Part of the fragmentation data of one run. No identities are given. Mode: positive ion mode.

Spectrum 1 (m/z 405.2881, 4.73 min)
m/z 163.026 44 | 166.901 16 | 167.102 39 | 211.138 55 | 260.945 44 | 281.233 51 | 286.188 37 | 290.184 32 | 305.129 30 | 306.061 44 | 308.979 56 | 326.134 51 | 331.123 30 | 342.710 53 | 344.023 30 | 345.160 19 | 345.194 47 | 350.289 33 | 360.070 30 | 378.153 46 | 381.127 34 | 385.155 27 | 385.186 38 | 389.228 44 | 403.095 32 | 403.194 100 | 403.238 93

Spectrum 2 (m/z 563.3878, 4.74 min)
m/z 130.035 28 | 135.005 26 | 163.072 27 | 187.075 37 | 217.119 28 | 244.154 28 | 263.155 30 | 275.123 34 | 287.300 29 | 289.087 28 | 290.268 31 | 293.121 30 | 294.840 38 | 303.161 27 | 307.211 30 | 321.108 43 | 325.139 29 | 371.156 42 | 372.146 26 | 386.809 34 | 387.247 31 | 447.266 35 | 480.034 30 | 500.087 27 | 561.268 34 | 561.302 100 | 561.340 90 | 561.565 35

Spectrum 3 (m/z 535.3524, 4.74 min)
m/z 113.028 41 | 125.096 42 | 125.146 41 | 178.110 46 | 184.069 68 | 191.135 46 | 208.929 43 | 219.103 66 | 243.144 51 | 258.104 53 | 291.199 45 | 312.293 55 | 319.224 45 | 333.169 47 | 352.154 49 | 352.210 45 | 363.206 47 | 405.239 56 | 417.221 61 | 421.242 54 | 447.287 45 | 477.285 66 | 480.736 43 | 489.287 44 | 517.154 43 | 532.304 61 | 533.285 58 | 533.316 100

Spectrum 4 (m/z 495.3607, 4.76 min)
m/z 95.087 22 | 97.074 44 | 130.121 24 | 150.071 24 | 161.885 33 | 183.098 22 | 195.130 26 | 213.089 26 | 221.114 32 | 249.142 24 | 268.169 24 | 300.102 27 | 343.241 26 | 356.120 31 | 379.207 25 | 391.150 38 | 396.101 26 | 400.996 26 | 409.259 26 | 412.955 36 | 432.202 24 | 461.327 27 | 463.253 27 | 475.310 27 | 481.771 24 | 492.300 31 | 493.236 100 | 493.306 40

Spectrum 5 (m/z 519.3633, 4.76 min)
m/z 137.093 74 | 143.111 46 | 153.092 53 | 161.091 61 | 191.180 59 | 203.065 58 | 227.174 57 | 247.129 63 | 293.202 49 | 295.093 61 | 329.221 46 | 333.162 55 | 406.181 57 | 409.263 55 | 423.148 53 | 435.281 58 | 447.271 52 | 456.548 65 | 457.135 52 | 457.263 55 | 469.204 55 | 477.334 63 | 498.730 63 | 501.325 74 | 503.332 54 | 517.278 54 | 517.310 100 | 517.663 58

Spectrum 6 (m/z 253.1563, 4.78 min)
m/z 112.025 100 | 123.124 65 | 179.107 68 | 193.081 62 | 202.946 68 | 203.104 86 | 207.103 89 | 211.115 76 | 227.063 45 | 233.163 61 | 251.125 12 | 251.166 73 | 251.203 61

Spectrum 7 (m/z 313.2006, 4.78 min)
m/z 105.035 44 | 117.070 55 | 121.103 45 | 127.048 62 | 133.850 45 | 145.103 51 | 153.095 38 | 171.102 49 | 185.150 48 | 189.114 48 | 197.120 57 | 206.130 42 | 212.171 48 | 221.034 100 | 226.056 44 | 248.210 37 | 251.125 49 | 253.137 51 | 256.024 37 | 269.115 57 | 275.195 61 | 279.195 52 | 280.269 36 | 293.171 54 | 293.221 51 | 311.152 44 | 311.172 83 | 311.256 43

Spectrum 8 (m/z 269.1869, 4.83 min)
m/z 107.086 58 | 133.038 38 | 134.997 26 | 145.086 50 | 148.059 61 | 167.148 36 | 203.155 47 | 207.134 56 | 211.204 41 | 222.044 42 | 223.130 93 | 224.133 43 | 251.206 43 | 254.247 56 | 262.113 45 | 267.156 100

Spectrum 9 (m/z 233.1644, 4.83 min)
m/z 100.993 96 | 119.083 65 | 129.038 75 | 140.075 82 | 143.108 51 | 144.993 84 | 154.094 56 | 154.989 65 | 167.102 18 | 185.155 100 | 203.871 78 | 204.149 67 | 231.080 96

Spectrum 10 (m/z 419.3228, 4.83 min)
m/z 75.937 52 | 141.087 60 | 151.041 74 | 165.081 98 | 175.108 64 | 205.109 53 | 223.172 61 | 227.131 100 | 233.145 60 | 245.137 53 | 258.123 52 | 273.188 60 | 288.150 71 | 319.369 47 | 325.878 84 | 339.186 77 | 375.661 92 | 377.147 71 | 383.272 60 | 384.284 58 | 395.178 100 | 401.238 60 | 401.289 63 | 402.293 84 | 405.222 50 | 409.186 79 | 417.155 87 | 417.256 61

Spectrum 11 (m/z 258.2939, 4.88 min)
m/z 81.898 77 | 103.124 100 | 135.041 66 | 149.098 82 | 153.884 69 | 157.025 42 | 159.142 63 | 173.973 76 | 178.788 55 | 186.996 52 | 192.216 85 | 199.249 47 | 213.771 68 | 215.060 55 | 215.197 63 | 218.064 87 | 219.009 18 | 223.053 64 | 232.207 53 | 239.151 53 | 241.122 68

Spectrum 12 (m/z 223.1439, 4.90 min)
m/z 111.077 57 | 169.980 53 | 181.073 70 | 183.092 100 | 185.031 73 | 205.996 20 | 207.028 46 | 212.815 14 | 213.071 66 | 221.158 70

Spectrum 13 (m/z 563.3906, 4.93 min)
m/z 130.067 46 | 138.038 45 | 165.132 49 | 179.076 41 | 247.014 41 | 251.147 42 | 279.158 42 | 283.309 44 | 294.239 44 | 316.255 45 | 323.032 52 | 323.938 41 | 345.182 42 | 355.102 43 | 366.194 52 | 367.959 42 | 377.194 46 | 385.130 64 | 401.202 46 | 413.226 45 | 435.289 46 | 446.176 42 | 481.329 43 | 488.063 56 | 488.582 50 | 507.653 46 | 560.315 64 | 561.336 100

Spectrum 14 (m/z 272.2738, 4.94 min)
m/z 117.057 9 | 139.008 11 | 155.103 10 | 170.978 9 | 173.996 13 | 177.985 9 | 179.065 9 | 190.161 9 | 209.035 8 | 209.190 9 | 214.101 8 | 219.174 8 | 224.238 10 | 225.246 10 | 228.962 12 | 229.212 8 | 230.954 9 | 234.756 4 | 236.246 12 | 245.181 9 | 252.192 12 | 253.873 9 | 254.247 100 | 255.082 3 | 255.255 24 | 256.253 8 | 262.955 9 | 270.249 10

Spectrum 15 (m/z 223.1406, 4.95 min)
m/z 121.096 65 | 141.090 60 | 155.021 100 | 160.924 75 | 169.029 56 | 182.958 56 | 188.053 68 | 202.994 56 | 203.116 61 | 205.968 14 | 207.212 89 | 208.067 63 | 210.110 93

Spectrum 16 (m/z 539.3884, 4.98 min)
m/z 84.883 58 | 189.122 57 | 249.029 75 | 293.219 60 | 308.143 66 | 308.831 73 | 315.155 57 | 335.202 81 | 356.660 100 | 371.211 73 | 381.204 61 | 397.242 78 | 405.271 60 | 407.188 54 | 458.919 69 | 479.488 76 | 498.041 61 | 504.305 58 | 506.309 57 | 509.992 81 | 510.073 78 | 511.746 94 | 521.298 54 | 523.805 78 | 525.329 57 | 536.271 57 | 537.203 54 | 537.317 57

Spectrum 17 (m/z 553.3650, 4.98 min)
m/z 123.043 34 | 140.094 46 | 153.087 37 | 217.078 38 | 223.038 31 | 240.134 49 | 268.166 30 | 276.969 30 | 295.233 39 | 308.964 42 | 310.183 34 | 315.155 35 | 353.110 41 | 363.207 35 | 413.230 34 | 431.238 33 | 439.305 34 | 442.146 34 | 451.155 33 | 451.290 34 | 483.300 39 | 515.318 34 | 535.310 32 | 543.643 62 | 550.310 38 | 550.378 34 | 551.276 42 | 551.311 100

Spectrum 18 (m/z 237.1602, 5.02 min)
m/z 125.059 79 | 126.978 100 | 127.052 88 | 127.113 74 | 131.081 84 | 143.905 55 | 145.048 67 | 151.954 43 | 205.089 83 | 208.124 72 | 231.095 50 | 235.137 55 | 235.166 74

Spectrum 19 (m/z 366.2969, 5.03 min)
m/z 95.009 93 | 95.061 77 | 110.068 77 | 156.089 95 | 184.098 9 | 191.111 86 | 264.172 67 | 264.195 37 | 283.145 56 | 295.233 89 | 305.177 44 | 307.193 47 | 307.975 28 | 310.091 100 | 312.110 46 | 319.910 37 | 333.092 68 | 348.228 95 | 364.231 58

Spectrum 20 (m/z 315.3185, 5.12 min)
m/z 121.066 22 | 148.998 25 | 154.984 22 | 157.087 24 | 158.089 20 | 201.118 19 | 206.133 27 | 223.101 24 | 242.056 19 | 245.072 19 | 254.247 100 | 254.288 21 | 255.245 65 | 259.209 20 | 260.263 26 | 263.238 20 | 265.118 25 | 275.208 25 | 277.216 22 | 280.203 22 | 280.265 21 | 288.687 22 | 291.161 20 | 295.127 21 | 295.277 23 | 298.272 32 | 305.139 29 | 313.222 25

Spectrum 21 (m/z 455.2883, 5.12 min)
m/z 96.092 62 | 131.085 42 | 195.113 60 | 204.975 67 | 216.044 47 | 217.081 58 | 219.174 65 | 227.140 56 | 239.161 44 | 240.162 42 | 249.214 45 | 285.131 77 | 295.171 40 | 297.144 56 | 311.147 46 | 330.218 56 | 340.231 100 | 356.100 42 | 361.169 60 | 366.236 81 | 367.051 55 | 384.698 54 | 407.280 49 | 416.976 42 | 433.215 58 | 437.292 42 | 452.267 41 | 453.230 54

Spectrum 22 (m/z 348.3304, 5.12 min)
m/z 109.108 98 | 130.064 86 | 142.151 8 | 153.129 85 | 172.111 64 | 183.923 63 | 208.069 64 | 209.090 81 | 211.097 63 | 218.076 88 | 229.052 36 | 232.942 54 | 246.141 76 | 279.181 22 | 287.090 75 | 291.164 47 | 294.307 100 | 300.988 64 | 305.177 59 | 306.134 59 | 312.286 88 | 330.303 90 | 331.192 83 | 331.292 66 | 341.149 73 | 346.337 58

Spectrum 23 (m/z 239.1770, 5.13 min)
m/z 98.978 66 | 109.102 77 | 134.085 66 | 135.092 70 | 158.994 84 | 163.077 79 | 164.977 71 | 179.068 82 | 191.186 57 | 199.991 100 | 209.078 61 | 221.119 86 | 237.090 86 | 237.148 89 | 237.180 55 | 237.219 63

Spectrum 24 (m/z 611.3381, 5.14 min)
m/z 132.039 77 | 171.115 74 | 217.192 71 | 282.282 57 | 287.090 83 | 293.205 82 | 310.158 80 | 317.076 58 | 317.157 57 | 330.301 68 | 334.117 66 | 344.942 72 | 402.207 80 | 403.006 62 | 433.186 65 | 439.263 68 | 455.251 72 | 459.290 69 | 476.108 78 | 526.651 77 | 568.309 63 | 583.265 66 | 593.218 89 | 608.339 62 | 608.402 63 | 609.124 66 | 609.325 100 | 609.395 97

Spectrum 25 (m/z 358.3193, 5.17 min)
m/z 107.088 65 | 133.981 56 | 135.122 68 | 155.096 90 | 159.071 73 | 188.111 74 | 195.099 63 | 223.133 61 | 243.166 74 | 255.263 100 | 259.189 100 | 285.044 73 | 291.141 69 | 295.189 69 | 299.161 60 | 299.214 63 | 300.157 74 | 301.237 71 | 319.234 74 | 321.211 53 | 332.214 56 | 342.153 60 | 342.190 87 | 348.659 65 | 356.179 58 | 356.209 48 | 356.266 55 | 356.318 65

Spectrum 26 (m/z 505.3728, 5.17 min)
m/z 164.075 47 | 205.154 51 | 223.163 32 | 261.115 36 | 293.233 31 | 319.153 42 | 319.181 33 | 345.201 33 | 345.900 32 | 375.214 41 | 386.233 41 | 397.250 37 | 405.102 36 | 415.076 48 | 415.275 35 | 428.206 35 | 443.285 45 | 449.799 37 | 450.221 46 | 460.237 32 | 467.296 37 | 477.271 48 | 478.182 34 | 485.297 32 | 487.307 41 | 488.353 39 | 503.294 100 | 503.338 33

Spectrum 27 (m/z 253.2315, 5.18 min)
m/z 97.102 48 | 105.039 49 | 107.051 55 | 112.029 12 | 123.117 41 | 155.106 40 | 169.016 28 | 187.149 32 | 191.139 41 | 194.996 27 | 195.124 38 | 196.059 44 | 197.189 50 | 200.202 32 | 209.187 39 | 213.143 10 | 227.969 34 | 233.154 41 | 237.177 50 | 251.128 45 | 251.162 100

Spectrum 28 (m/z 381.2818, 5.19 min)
m/z 109.064 79 | 125.097 72 | 167.145 67 | 182.114 75 | 192.984 58 | 213.050 73 | 227.068 61 | 241.260 57 | 245.128 75 | 257.098 79 | 278.280 100 | 281.033 96 | 297.147 90 | 311.094 82 | 320.199 75 | 321.200 73 | 321.239 70 | 323.111 79 | 325.089 57 | 336.179 76 | 337.984 78 | 355.110 75 | 356.175 57 | 361.252 66 | 361.275 58 | 365.223 66 | 379.232 76 | 379.353 58

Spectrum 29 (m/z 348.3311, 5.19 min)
m/z 109.102 57 | 130.846 47 | 161.976 30 | 184.066 66 | 200.242 40 | 204.869 51 | 212.777 47 | 218.229 47 | 224.083 30 | 232.043 52 | 243.023 44 | 265.173 48 | 288.065 44 | 295.257 49 | 300.126 75 | 301.050 61 | 308.080 61 | 311.169 56 | 312.294 57 | 313.299 39 | 315.207 42 | 330.295 100 | 331.232 52 | 331.315 35 | 331.347 64 | 332.294 49 | 337.194 62 | 346.211 58

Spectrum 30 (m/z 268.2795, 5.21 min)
m/z 97.096 33 | 121.107 15 | 130.999 33 | 167.148 36 | 183.178 38 | 184.049 34 | 191.188 35 | 195.016 15 | 207.131 22 | 218.108 46 | 221.184 32 | 235.207 33 | 237.186 34 | 238.248 100 | 241.103 37 | 241.861 26 | 249.182 28 | 250.258 41 | 251.260 29 | 266.100 34 | 266.142 44

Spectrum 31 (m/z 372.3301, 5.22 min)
m/z 99.080 48 | 109.104 41 | 111.081 33 | 121.101 44 | 136.086 29 | 149.059 29 | 155.105 44 | 225.043 32 | 227.200 42 | 253.216 100 | 254.243 31 | 255.158 48 | 268.273 33 | 281.159 31 | 298.133 41 | 303.084 36 | 313.215 28 | 319.262 62 | 330.189 36 | 332.268 37 | 336.303 33 | 343.214 38 | 351.309 30 | 355.252 37 | 356.280 33 | 370.234 31 | 370.297 36 | 370.341 44

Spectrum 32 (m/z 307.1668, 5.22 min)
m/z 111.041 40 | 121.028 55 | 131.003 43 | 147.116 46 | 154.999 35 | 157.159 59 | 183.968 36 | 192.130 41 | 210.970 56 | 221.107 48 | 225.034 28 | 226.966 50 | 228.077 35 | 245.140 31 | 245.193 28 | 248.115 56 | 250.226 46 | 250.878 25 | 261.112 55 | 263.125 38 | 265.143 32 | 273.139 49 | 275.149 49 | 277.206 31 | 289.205 30 | 290.292 49 | 299.671 38 | 305.157 100

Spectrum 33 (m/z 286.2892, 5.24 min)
m/z 94.916 11 | 95.085 9 | 98.069 10 | 103.076 9 | 109.104 11 | 141.906 10 | 144.129 8 | 161.989 11 | 167.928 8 | 179.179 10 | 185.112 11 | 193.996 8 | 197.038 12 | 197.195 9 | 202.127 11 | 226.122 11 | 226.238 13 | 238.253 34 | 250.256 9 | 251.235 10 | 251.257 8 | 255.734 10 | 262.748 7 | 265.072 8 | 268.263 100 | 269.265 69 | 270.286 16 | 272.100 9

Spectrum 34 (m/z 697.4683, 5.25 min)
m/z 95.088 41 | 174.104 41 | 213.899 32 | 227.122 34 | 254.098 37 | 280.183 34 | 288.836 40 | 307.193 40 | 323.122 34 | 329.148 38 | 397.210 47 | 450.259 34 | 467.248 37 | 469.095 33 | 509.331 100 | 509.364 49 | 529.133 37 | 590.429 33 | 593.300 33 | 606.460 34 | 622.512 42 | 624.897 36 | 672.153 43 | 681.441 37 | 693.396 34 | 694.410 42 | 694.456 41 | 695.353 32

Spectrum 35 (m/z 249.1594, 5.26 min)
m/z 109.068 83 | 119.980 56 | 125.101 100 | 155.016 59 | 197.125 32 | 207.028 52 | 214.129 70 | 221.039 46 | 233.102 62 | 241.196 78 | 247.095 75 | 247.134 56

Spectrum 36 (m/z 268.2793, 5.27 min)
m/z 98.975 61 | 118.086 74 | 119.088 80 | 156.079 91 | 179.177 87 | 187.963 76 | 188.960 100 | 189.930 9 | 197.223 17 | 210.153 85 | 220.223 89 | 221.084 74 | 230.219 67 | 233.181 82 | 249.057 70 | 249.189 48 | 250.252 57

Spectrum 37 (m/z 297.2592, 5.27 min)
m/z 127.110 66 | 134.069 57 | 143.063 79 | 167.107 78 | 183.025 50 | 193.991 44 | 197.080 68 | 210.135 56 | 220.215 38 | 224.219 75 | 228.137 51 | 229.082 66 | 238.100 72 | 239.117 87 | 239.163 51 | 249.151 29 | 251.304 69 | 253.267 60 | 256.084 28 | 257.250 100 | 259.775 28 | 261.189 53 | 274.895 24 | 277.206 59 | 279.174 76 | 279.233 66 | 280.269 37 | 293.209 62

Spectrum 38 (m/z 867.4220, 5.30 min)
m/z 129.099 4 | 177.048 3 | 208.170 3 | 228.143 4 | 260.845 4 | 306.085 6 | 318.300 8 | 351.817 4 | 354.244 4 | 381.441 4 | 398.214 4 | 415.222 4 | 437.198 5 | 438.250 4 | 448.112 5 | 450.284 4 | 453.168 100 | 454.050 4 | 454.170 35 | 455.170 10 | 456.275 4 | 542.321 4 | 672.267 4 | 707.404 4 | 737.264 4 | 748.628 4 | 793.259 4 | 804.119 5

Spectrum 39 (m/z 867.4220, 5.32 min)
m/z 145.029 19 | 166.202 22 | 175.106 18 | 179.113 18 | 201.090 18 | 221.833 19 | 231.126 17 | 245.942 17 | 291.195 23 | 328.160 17 | 331.141 24 | 354.247 20 | 433.228 17 | 449.351 17 | 452.749 19 | 453.168 100 | 453.262 18 | 454.166 30 | 455.172 26 | 469.104 21 | 469.255 17 | 475.231 19 | 495.220 18 | 555.304 21 | 561.361 20 | 675.361 22 | 679.827 24 | 707.627 28

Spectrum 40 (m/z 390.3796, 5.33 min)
m/z 88.079 62 | 127.113 60 | 134.069 56 | 204.975 55 | 221.113 38 | 227.125 55 | 231.132 48 | 237.078 43 | 243.175 71 | 255.130 65 | 269.102 48 | 284.292 65 | 285.286 77 | 285.313 100 | 302.049 48 | 309.212 40 | 324.128 51 | 328.333 68 | 328.820 61 | 329.329 43 | 330.189 65 | 335.304 51 | 356.183 66 | 361.256 68 | 370.226 84 | 382.001 52 | 388.301 42 | 388.332 70

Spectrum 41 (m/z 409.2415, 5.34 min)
m/z 125.099 53 | 127.012 39 | 141.092 58 | 157.100 24 | 163.110 58 | 177.071 54 | 221.152 49 | 229.046 58 | 238.177 57 | 239.130 38 | 281.143 49 | 307.197 70 | 325.979 67 | 331.148 77 | 332.744 30 | 339.999 35 | 348.191 41 | 349.202 44 | 355.278 68 | 355.789 6 | 362.680 51 | 369.182 35 | 371.181 61 | 395.210 58 | 407.184 46 | 407.232 100 | 407.690 24

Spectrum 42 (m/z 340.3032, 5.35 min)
m/z 99.013 81 | 111.951 95 | 147.076 89 | 155.111 98 | 163.049 72 | 181.194 75 | 184.096 97 | 185.020 100 | 185.982 74 | 205.066 65 | 215.027 60 | 223.172 86 | 253.182 72 | 253.217 86 | 264.007 58 | 268.303 61 | 270.108 65 | 295.151 86 | 297.172 77 | 301.130 61 | 303.237 86 | 305.174 63 | 323.322 65 | 324.293 60 | 325.196 58 | 338.120 89 | 338.204 82 | 338.246 91

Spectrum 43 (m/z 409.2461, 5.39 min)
m/z 135.004 98 | 145.031 91 | 145.065 77 | 181.014 53 | 208.081 84 | 213.004 60 | 249.186 49 | 272.298 61 | 278.301 79 | 279.118 84 | 291.205 77 | 305.167 58 | 324.132 75 | 325.222 54 | 331.276 70 | 333.169 70 | 341.186 63 | 341.249 74 | 342.084 74 | 348.314 65 | 352.912 53 | 362.211 100 | 364.981 72 | 369.194 63 | 372.090 60 | 374.024 93 | 390.100 63 | 407.245 61

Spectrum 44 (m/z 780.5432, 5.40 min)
m/z 155.106 8 | 214.112 7 | 272.282 8 | 279.125 10 | 285.118 11 | 286.929 8 | 301.172 9 | 308.294 8 | 365.232 8 | 367.197 7 | 375.989 10 | 390.139 8 | 421.295 8 | 424.106 7 | 437.193 100 | 438.201 24 | 439.198 13 | 448.842 9 | 461.190 7 | 501.325 9 | 626.352 8 | 631.373 7 | 687.326 7 | 695.310 7 | 708.440 7 | 748.346 9 | 778.414 8 | 778.468 8

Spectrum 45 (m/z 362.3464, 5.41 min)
m/z 75.884 21 | 125.133 38 | 131.001 32 | 146.016 23 | 150.965 26 | 152.859 22 | 173.076 27 | 184.869 29 | 215.147 28 | 218.035 23 | 232.074 28 | 249.107 26 | 249.137 28 | 250.085 20 | 300.160 30 | 305.208 22 | 319.231 21 | 320.890 21 | 326.300 42 | 339.989 32 | 342.894 30 | 344.022 30 | 344.317 100 | 345.249 20 | 345.324 30 | 346.178 23 | 360.160 27 | 360.253 28

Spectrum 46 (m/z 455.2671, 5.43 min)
m/z 151.070 54 | 186.123 39 | 207.103 40 | 211.129 49 | 213.094 42 | 219.872 34 | 221.229 35 | 227.167 34 | 245.146 52 | 275.198 34 | 290.143 35 | 293.243 38 | 307.172 41 | 333.227 36 | 333.921 45 | 343.185 45 | 379.974 36 | 380.653 37 | 392.146 48 | 407.248 46 | 412.057 37 | 434.144 42 | 436.294 35 | 437.250 37 | 439.242 44 | 441.288 42 | 446.475 52 | 453.253 100

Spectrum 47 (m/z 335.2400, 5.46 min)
m/z 121.123 27 | 149.132 54 | 153.018 36 | 177.094 72 | 212.995 7 | 219.135 49 | 223.213 62 | 244.997 60 | 255.769 51 | 259.010 44 | 263.251 65 | 274.080 29 | 277.166 36 | 280.209 44 | 283.135 17 | 284.141 60 | 285.259 34 | 288.802 25 | 290.171 47 | 306.179 46 | 316.308 59 | 317.065 34 | 330.812 17 | 333.203 100 | 333.292 64 | 333.323 46

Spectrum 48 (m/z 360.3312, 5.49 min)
m/z 128.923 98 | 132.101 82 | 150.105 69 | 249.186 57 | 273.047 10 | 274.153 92 | 307.127 100 | 308.275 94 | 315.176 76 | 322.275 98 | 325.200 43 | 340.297 82

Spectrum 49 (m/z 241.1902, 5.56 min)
m/z 123.115 88 | 130.846 9 | 139.111 75 | 148.886 28 | 149.132 79 | 176.187 86 | 177.033 100 | 197.131 98 | 201.177 72 | 223.103 67 | 223.124 18 | 223.204 65 | 225.123 77 | 239.093 63 | 239.130 93

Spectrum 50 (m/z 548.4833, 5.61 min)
m/z 177.089 95 | 205.939 68 | 241.107 82 | 265.183 82 | 266.295 90 | 297.237 100 | 298.020 84 | 307.113 97 | 311.147 79 | 311.313 77 | 325.171 82 | 331.192 65 | 354.971 65 | 365.201 88 | 381.228 70 | 395.262 67 | 403.878 97 | 421.262 70 | 449.284 75 | 456.769 75 | 476.408 65 | 503.345 70 | 528.297 81 | 528.361 65 | 531.334 65 | 533.345 79 | 545.352 84 | 546.340 70

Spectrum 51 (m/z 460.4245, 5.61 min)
m/z 100.867 49 | 154.091 42 | 199.136 58 | 228.986 43 | 240.980 42 | 274.183 66 | 310.309 51 | 319.149 44 | 329.102 62 | 337.124 46 | 355.159 77 | 373.129 100 | 376.174 62 | 380.250 48 | 382.912 46 | 385.120 48 | 398.119 42 | 398.258 47 | 401.199 43 | 409.271 62 | 412.292 53 | 415.178 63 | 420.221 52 | 440.244 57 | 441.330 52 | 443.306 44 | 457.251 52 | 458.386 47

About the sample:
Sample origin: Homo sapiens
Acquired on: maXis
Preparation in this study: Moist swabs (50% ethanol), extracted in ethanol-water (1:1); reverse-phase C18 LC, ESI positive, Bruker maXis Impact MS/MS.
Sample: extract: ethanol-water (1:1); clinical group: healthy; material: skin swab; method: electrospray ionization (positive), C18 reverse phase, maXis Impact
Project: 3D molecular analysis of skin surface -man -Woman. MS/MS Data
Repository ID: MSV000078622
